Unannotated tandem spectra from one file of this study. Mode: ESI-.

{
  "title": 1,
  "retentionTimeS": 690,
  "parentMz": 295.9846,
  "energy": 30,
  "msms": [[79.956,2],[80.964,3],[96.959,1],[125.873,8],[126.904,1],[148.040,47],[149.043,3],[159.011,2],[166.923,1],[206.079,1],[206.996,1],[227.128,2],[227.997,100],[229.000,6],[238.968,1],[249.008,1],[254.104,1]]
}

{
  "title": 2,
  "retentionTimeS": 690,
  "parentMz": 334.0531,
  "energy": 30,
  "msms": [[205.031,2],[254.096,100],[255.099,1]]
}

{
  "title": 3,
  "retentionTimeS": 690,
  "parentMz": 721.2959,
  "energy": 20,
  "msms": [[345.156,100]]
}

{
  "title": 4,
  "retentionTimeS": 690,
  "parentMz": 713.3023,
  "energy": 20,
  "msms": [[345.156,100],[713.300,20]]
}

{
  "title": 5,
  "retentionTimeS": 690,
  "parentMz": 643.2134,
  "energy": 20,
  "msms": [[145.060,4],[157.060,5],[173.071,8],[175.023,2],[201.051,40],[202.054,2],[218.995,5],[227.996,21],[228.999,2],[256.108,12],[257.112,2],[278.090,3],[300.098,29],[301.101,3],[302.114,92],[303.117,11],[316.092,2],[317.095,2],[318.108,100],[319.112,10],[322.080,20],[323.084,2],[324.096,12],[338.075,2],[339.077,2],[340.029,4],[340.062,3],[340.090,10],[341.067,2],[360.073,2],[392.009,4],[392.039,2],[526.155,3],[625.172,3],[643.211,8],[643.221,7]]
}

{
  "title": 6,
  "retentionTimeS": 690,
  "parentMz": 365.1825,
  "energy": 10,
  "msms": [[365.090,1],[365.126,1],[365.182,100]]
}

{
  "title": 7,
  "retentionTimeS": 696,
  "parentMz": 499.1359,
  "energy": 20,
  "msms": [[74.024,2],[100.003,4],[209.045,2],[218.081,3],[246.076,1],[263.103,1],[275.103,2],[276.087,1],[290.066,2],[307.093,2],[319.093,8],[323.092,8],[324.095,1],[354.134,2],[363.083,12],[364.086,2],[365.090,1],[380.113,24],[381.117,4],[398.124,6],[399.127,1],[411.156,2],[424.103,100],[425.107,19],[427.151,1],[455.145,2],[499.135,28]]
}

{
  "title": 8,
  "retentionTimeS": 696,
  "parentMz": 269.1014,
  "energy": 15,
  "msms": [[87.045,3],[113.061,1],[139.113,1],[189.056,1],[201.113,100],[223.095,25],[226.145,4],[269.101,22]]
}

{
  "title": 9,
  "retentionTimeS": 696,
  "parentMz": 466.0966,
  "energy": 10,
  "msms": [[466.096,100]]
}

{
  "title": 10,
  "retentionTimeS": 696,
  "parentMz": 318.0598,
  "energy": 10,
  "msms": [[162.023,1],[201.051,2],[250.072,100],[251.075,10],[272.054,30],[273.057,3],[274.039,3],[274.112,5],[300.099,1],[318.060,72]]
}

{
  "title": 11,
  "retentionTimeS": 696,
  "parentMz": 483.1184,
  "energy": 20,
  "msms": [[113.024,3],[175.025,1],[307.082,1],[439.128,100],[483.119,25]]
}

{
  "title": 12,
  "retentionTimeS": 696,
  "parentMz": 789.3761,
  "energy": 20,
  "msms": [[383.193,100]]
}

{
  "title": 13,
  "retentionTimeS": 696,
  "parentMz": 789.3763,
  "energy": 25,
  "msms": [[383.193,100]]
}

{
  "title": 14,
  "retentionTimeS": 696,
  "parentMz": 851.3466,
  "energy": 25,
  "msms": [[379.093,1],[383.193,100],[467.145,11]]
}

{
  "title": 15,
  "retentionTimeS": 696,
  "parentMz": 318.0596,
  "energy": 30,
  "msms": [[75.008,3],[85.029,3],[100.003,21],[113.023,3],[117.034,2],[125.096,3],[127.050,2],[134.037,32],[144.045,5],[144.922,4],[148.052,7],[149.060,17],[153.091,8],[162.031,4],[163.063,41],[173.071,4],[175.039,2],[177.055,29],[178.087,5],[187.079,8],[190.050,8],[191.058,33],[192.062,2],[192.980,2],[206.082,100],[207.085,9],[232.005,4],[232.028,4],[239.055,2],[250.072,48],[251.075,5],[257.030,18],[271.987,2],[272.054,10],[274.003,3],[290.052,2]]
}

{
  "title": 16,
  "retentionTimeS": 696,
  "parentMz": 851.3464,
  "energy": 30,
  "msms": [[101.024,2],[105.056,2],[202.987,1],[379.093,2],[383.193,100],[467.145,6]]
}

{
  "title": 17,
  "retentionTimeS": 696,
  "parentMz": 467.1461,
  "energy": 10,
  "msms": [[379.092,1],[383.193,5],[399.128,1],[467.145,100]]
}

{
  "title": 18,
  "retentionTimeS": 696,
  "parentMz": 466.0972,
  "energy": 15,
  "msms": [[386.139,1],[466.096,100]]
}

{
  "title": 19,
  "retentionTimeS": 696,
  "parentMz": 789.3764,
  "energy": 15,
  "msms": [[383.193,100]]
}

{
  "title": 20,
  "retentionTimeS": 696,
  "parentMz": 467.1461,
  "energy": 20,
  "msms": [[113.024,2],[145.050,1],[158.961,1],[175.025,1],[193.035,1],[202.987,6],[247.014,2],[291.040,2],[291.088,2],[335.066,3],[377.147,1],[379.092,18],[383.193,16],[399.128,2],[421.077,1],[421.139,1],[423.119,2],[467.145,100]]
}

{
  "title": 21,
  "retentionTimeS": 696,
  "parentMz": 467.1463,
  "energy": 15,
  "msms": [[113.024,1],[175.025,1],[202.988,1],[291.087,1],[335.066,1],[379.092,5],[383.193,9],[399.128,2],[467.145,100]]
}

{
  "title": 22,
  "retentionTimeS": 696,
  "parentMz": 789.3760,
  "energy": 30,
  "msms": [[72.993,1],[101.024,3],[105.056,2],[383.192,100]]
}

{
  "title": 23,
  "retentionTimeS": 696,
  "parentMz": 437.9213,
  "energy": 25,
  "msms": [[85.028,2],[95.012,1],[113.023,11],[125.872,5],[137.023,2],[175.024,4],[183.878,14],[184.886,2],[193.034,4],[194.038,2],[195.039,3],[195.065,2],[196.885,3],[198.865,2],[217.048,2],[219.922,3],[226.920,3],[243.065,1],[261.076,5],[261.888,1],[263.090,1],[264.920,3],[295.128,1],[295.984,2],[299.889,100],[300.892,6],[320.045,2],[348.062,1],[349.049,6],[350.056,1],[358.059,1],[393.080,4],[401.945,2]]
}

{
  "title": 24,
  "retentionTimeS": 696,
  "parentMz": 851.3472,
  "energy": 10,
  "msms": [[383.193,100],[467.145,4]]
}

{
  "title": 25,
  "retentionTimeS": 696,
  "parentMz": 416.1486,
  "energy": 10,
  "msms": [[175.024,1],[416.148,100]]
}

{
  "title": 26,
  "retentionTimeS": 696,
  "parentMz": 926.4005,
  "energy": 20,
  "msms": [[87.008,5],[113.035,1],[142.051,3],[166.087,2],[226.119,1],[227.104,6],[244.130,5],[290.088,100],[291.092,6],[342.131,18],[343.134,2],[468.094,1],[589.277,1],[771.848,2],[780.851,13],[781.353,9]]
}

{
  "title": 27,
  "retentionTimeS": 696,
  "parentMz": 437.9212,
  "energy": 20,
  "msms": [[113.023,3],[125.872,1],[175.024,2],[183.878,3],[193.034,1],[196.885,1],[219.922,1],[226.919,2],[261.076,1],[261.888,1],[264.920,2],[299.889,100],[300.892,6],[349.048,3],[393.080,3],[401.944,3],[437.919,2]]
}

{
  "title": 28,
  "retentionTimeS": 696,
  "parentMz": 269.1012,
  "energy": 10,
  "msms": [[201.113,81],[202.117,1],[223.095,26],[226.145,1],[269.101,100]]
}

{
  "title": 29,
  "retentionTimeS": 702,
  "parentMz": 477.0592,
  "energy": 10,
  "msms": [[194.045,3],[260.023,66],[261.026,5],[282.005,3],[477.058,100]]
}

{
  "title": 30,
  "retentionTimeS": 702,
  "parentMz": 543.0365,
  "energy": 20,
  "msms": [[180.065,1],[260.023,100],[261.026,7],[282.004,1],[543.036,2]]
}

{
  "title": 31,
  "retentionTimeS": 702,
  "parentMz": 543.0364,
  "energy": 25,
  "msms": [[180.066,5],[260.023,100],[261.026,7],[282.005,2]]
}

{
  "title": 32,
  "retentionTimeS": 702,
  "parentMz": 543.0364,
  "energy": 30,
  "msms": [[79.956,2],[180.065,20],[181.069,1],[260.022,100],[261.026,7],[282.004,2]]
}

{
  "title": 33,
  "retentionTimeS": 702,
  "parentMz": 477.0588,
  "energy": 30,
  "msms": [[79.956,2],[150.055,2],[165.042,1],[180.066,27],[181.069,2],[194.045,4],[216.027,1],[260.023,100],[261.026,7],[282.005,2]]
}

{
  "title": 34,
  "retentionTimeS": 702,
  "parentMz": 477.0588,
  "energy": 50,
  "msms": [[79.956,10],[93.033,2],[150.055,5],[164.034,1],[165.042,57],[166.045,3],[179.058,1],[180.066,100],[181.069,7],[260.023,10]]
}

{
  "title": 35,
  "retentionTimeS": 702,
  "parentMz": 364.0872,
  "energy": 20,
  "msms": [[113.024,1],[258.133,1],[284.129,1],[320.162,1],[364.086,100]]
}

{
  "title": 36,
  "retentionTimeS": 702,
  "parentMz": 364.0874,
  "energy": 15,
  "msms": [[113.024,1],[296.036,1],[320.162,1],[364.086,100]]
}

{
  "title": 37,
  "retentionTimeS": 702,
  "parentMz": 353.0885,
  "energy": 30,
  "msms": [[85.029,1],[94.029,9],[102.948,1],[113.023,2],[124.040,6],[146.938,2],[174.878,1],[177.055,2],[251.994,2],[253.119,34],[254.122,4],[295.129,100],[295.984,10],[296.133,13]]
}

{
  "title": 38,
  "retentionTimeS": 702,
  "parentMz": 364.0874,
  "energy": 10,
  "msms": [[113.024,1],[296.036,1],[320.162,1],[345.866,1],[364.086,100]]
}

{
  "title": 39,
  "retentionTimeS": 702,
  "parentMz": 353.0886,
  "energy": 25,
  "msms": [[94.029,2],[113.024,2],[124.040,1],[146.938,2],[177.055,2],[253.119,9],[295.129,100],[295.984,10],[296.133,13],[353.087,1]]
}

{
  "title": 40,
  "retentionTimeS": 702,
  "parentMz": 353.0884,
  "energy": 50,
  "msms": [[59.013,2],[66.034,10],[71.013,2],[79.956,2],[85.028,2],[88.933,1],[94.029,100],[95.032,5],[96.044,2],[98.024,1],[102.948,3],[114.055,1],[121.028,1],[123.044,1],[124.039,50],[125.043,2],[128.071,4],[130.888,2],[133.065,1],[148.039,1],[172.991,3],[177.055,3],[200.986,2],[203.001,4],[216.027,2],[223.108,7],[224.983,1],[251.994,1],[253.119,26],[254.122,3],[295.129,2]]
}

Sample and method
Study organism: Homo sapiens
Data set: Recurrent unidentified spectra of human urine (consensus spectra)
